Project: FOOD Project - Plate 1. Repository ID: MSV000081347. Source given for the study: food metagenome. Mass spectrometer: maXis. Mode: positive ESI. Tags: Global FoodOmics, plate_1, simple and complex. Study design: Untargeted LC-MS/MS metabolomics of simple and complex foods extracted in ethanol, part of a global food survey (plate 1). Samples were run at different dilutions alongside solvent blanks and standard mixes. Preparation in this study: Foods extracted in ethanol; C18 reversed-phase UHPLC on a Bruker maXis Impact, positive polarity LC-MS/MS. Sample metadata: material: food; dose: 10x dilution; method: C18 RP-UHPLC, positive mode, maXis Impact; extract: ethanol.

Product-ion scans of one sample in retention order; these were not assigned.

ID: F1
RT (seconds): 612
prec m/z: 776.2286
Peak m/z, rel_int
167.056, 14
223.063, 51
225.045, 13
285.011, 18
299.062, 64
300.063, 19
355.070, 100
356.070, 39
357.072, 23
359.031, 48
360.028, 18
371.101, 43
372.104, 19
429.088, 25

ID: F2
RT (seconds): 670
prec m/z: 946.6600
Peak m/z, rel_int
283.263, 63
284.260, 8
946.663, 100

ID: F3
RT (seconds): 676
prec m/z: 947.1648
Peak m/z, rel_int
283.223, 5
283.264, 37
284.270, 11
947.159, 100

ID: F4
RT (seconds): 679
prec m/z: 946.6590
Peak m/z, rel_int
283.264, 52
946.663, 100

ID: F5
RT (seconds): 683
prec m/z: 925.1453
Peak m/z, rel_int
283.263, 34
922.009, 35
923.017, 12
925.149, 100

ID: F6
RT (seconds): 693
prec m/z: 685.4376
Peak m/z, rel_int
496.265, 3
685.434, 100

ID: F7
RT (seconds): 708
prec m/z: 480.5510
Peak m/z, rel_int
256.303, 5
480.551, 100

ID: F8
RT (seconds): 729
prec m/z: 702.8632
Peak m/z, rel_int
90.977, 5
158.965, 22
226.952, 100
227.955, 4
294.939, 7
362.926, 14
430.916, 8
